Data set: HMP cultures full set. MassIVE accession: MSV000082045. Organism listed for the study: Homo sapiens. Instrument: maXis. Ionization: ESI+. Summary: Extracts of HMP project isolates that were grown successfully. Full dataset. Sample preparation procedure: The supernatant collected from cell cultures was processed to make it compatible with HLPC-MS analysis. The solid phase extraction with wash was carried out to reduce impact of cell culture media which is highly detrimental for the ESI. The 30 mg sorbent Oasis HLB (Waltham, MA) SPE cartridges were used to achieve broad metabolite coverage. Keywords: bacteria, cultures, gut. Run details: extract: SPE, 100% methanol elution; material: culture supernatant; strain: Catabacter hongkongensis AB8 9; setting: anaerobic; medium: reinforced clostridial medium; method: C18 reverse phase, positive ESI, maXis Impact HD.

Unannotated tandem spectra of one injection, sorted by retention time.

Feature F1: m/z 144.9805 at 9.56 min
121.9642(100)
122.9619(5)
123.9636(11)
131.9605(5)
133.9581(6)
144.9815(14)

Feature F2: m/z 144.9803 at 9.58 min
121.9644(100)
122.9692(2)
123.9625(14)
131.9589(7)
144.9800(17)

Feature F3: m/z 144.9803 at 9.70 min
120.9438(2)
121.9648(100)
122.9634(2)
123.9635(14)
126.9680(2)
131.9601(12)
144.9783(12)

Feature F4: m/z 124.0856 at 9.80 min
83.0587(2)
121.9610(3)
122.0229(2)
124.0851(100)

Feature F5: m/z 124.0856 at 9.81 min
83.0602(9)
124.0854(100)

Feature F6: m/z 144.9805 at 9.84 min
121.9647(100)
122.9741(2)
123.9641(21)
131.9605(14)
133.9609(4)
144.9792(28)

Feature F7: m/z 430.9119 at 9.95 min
80.9457(16)
90.9753(53)
134.9993(16)
140.9030(12)
158.9624(64)
184.8748(14)
204.0509(9)
226.9041(8)
226.9480(100)
244.9605(15)
252.8725(18)
362.9928(17)
387.2328(11)
429.2502(9)

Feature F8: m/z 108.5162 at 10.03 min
77.9957(10)
87.0018(88)
88.0017(48)
88.9518(9)
89.0023(8)
89.9486(7)
90.0056(10)
96.0085(69)
97.0089(100)
98.0066(6)
99.0136(21)
106.0128(84)

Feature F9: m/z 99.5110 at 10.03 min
78.9975(4)
87.0032(7)
88.0033(32)
88.0611(3)
88.9987(3)
90.9993(2)
96.0074(5)
97.0080(100)
98.0057(27)

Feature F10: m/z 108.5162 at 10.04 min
77.9973(13)
82.9944(4)
86.0058(12)
87.0026(100)
88.0042(6)
95.0107(12)
96.0080(64)
97.0086(20)
98.0129(12)
100.0137(2)
104.0117(2)
105.0136(12)
106.0136(31)

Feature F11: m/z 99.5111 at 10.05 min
76.9327(3)
78.9974(4)
83.9908(2)
87.0020(32)
87.0617(2)
88.0022(30)
88.0227(6)
89.0014(7)
92.0003(2)
96.0075(19)
97.0084(100)
98.0061(12)

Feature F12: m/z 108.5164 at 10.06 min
77.9977(8)
82.9970(3)
86.0036(7)
87.0034(100)
88.0027(5)
95.0094(5)
96.0082(92)
97.0071(5)
98.0099(3)
99.0110(3)
99.9457(4)
105.0125(15)
106.0142(3)

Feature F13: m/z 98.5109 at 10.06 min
77.9940(2)
84.0023(2)
84.9446(3)
86.0034(3)
87.0028(95)
88.0014(14)
88.9509(2)
90.9459(12)
95.0087(2)
96.0086(100)
96.1268(3)
97.0090(57)

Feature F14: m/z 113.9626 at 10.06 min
74.9358(6)
89.0008(3)
89.9996(5)
90.9466(100)
91.0011(3)
91.9472(4)
99.0050(11)
99.9456(5)
100.9426(29)
102.0088(4)
102.9436(3)
108.0102(10)
108.9559(23)
113.9619(87)

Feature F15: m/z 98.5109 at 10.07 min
77.9970(6)
87.0030(100)
88.0039(6)
90.9478(5)
95.0101(6)
96.0079(92)
97.0086(11)

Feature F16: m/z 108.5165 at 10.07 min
77.9988(6)
86.0056(16)
87.0032(100)
95.0107(20)
96.0080(85)
97.0071(3)
98.0186(2)
99.9487(4)
105.0110(5)

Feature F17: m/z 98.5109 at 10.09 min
77.9970(7)
86.0055(6)
87.0029(89)
88.0004(3)
90.9463(8)
95.0119(3)
96.0084(100)
97.0088(7)

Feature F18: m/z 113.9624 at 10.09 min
90.9461(100)
99.0043(3)
100.9420(19)
108.9573(17)
113.9623(73)

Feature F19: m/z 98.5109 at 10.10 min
77.9976(8)
86.0059(4)
87.0028(98)
88.0023(3)
90.9453(4)
95.0107(6)
96.0081(100)
97.0083(7)

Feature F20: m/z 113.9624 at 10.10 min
90.9461(100)
92.9491(2)
99.0043(2)
100.9422(21)
108.9561(18)
113.9627(70)

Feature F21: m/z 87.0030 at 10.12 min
84.0085(61)
87.0052(100)

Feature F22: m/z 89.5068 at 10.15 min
77.9975(8)
86.0056(10)
87.0031(100)

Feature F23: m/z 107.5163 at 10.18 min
82.9745(6)
86.0054(100)
87.0038(24)
88.8830(4)
88.9343(8)
89.9418(7)
90.9464(7)
93.0198(21)
95.0115(33)
96.0076(38)
102.0240(5)
104.0180(17)
105.0149(6)
105.9322(6)

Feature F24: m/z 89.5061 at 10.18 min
77.9967(4)
86.0077(9)
87.0037(100)
87.1134(2)
88.0021(3)

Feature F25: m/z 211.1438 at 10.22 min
86.0940(5)
91.9458(5)
98.0591(10)
125.9895(7)
136.9747(7)
154.0739(17)
155.1524(5)
156.1598(8)
183.1494(20)
186.9350(7)
188.0242(6)
195.0206(6)
203.9492(5)
211.1460(100)

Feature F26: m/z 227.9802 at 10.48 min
105.9328(12)
107.9469(13)
118.9422(28)
128.9497(36)
146.9584(19)
156.0632(13)
158.9593(9)
159.9690(21)
163.9388(43)
181.0141(9)
181.0949(9)
181.9501(97)
186.9568(100)
204.9611(63)

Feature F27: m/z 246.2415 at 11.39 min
81.0654(4)
91.0482(3)
98.0632(3)
106.0818(6)
113.0700(4)
120.0806(15)
148.0715(3)
150.9706(3)
154.0736(4)
185.0415(4)
226.9776(4)
227.2191(3)
228.2366(4)
246.2396(100)

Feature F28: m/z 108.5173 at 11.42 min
86.0051(14)
87.0026(100)
90.9494(11)
96.0065(48)
99.9458(8)

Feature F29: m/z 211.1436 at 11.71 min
86.0942(19)
98.0573(8)
110.0575(3)
121.0742(4)
124.1129(3)
126.1218(4)
137.0993(5)
154.0601(3)
164.1153(5)
166.1193(4)
167.1559(4)
183.1466(3)
185.1671(6)
211.1456(100)

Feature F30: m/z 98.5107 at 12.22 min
77.9958(13)
87.0027(100)
88.0040(13)
90.9467(8)
93.0621(6)
95.0117(10)
96.0067(97)
97.0077(23)

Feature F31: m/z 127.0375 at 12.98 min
84.9586(27)
85.9656(7)
103.9482(7)
109.0313(16)
120.9765(11)
127.0381(100)
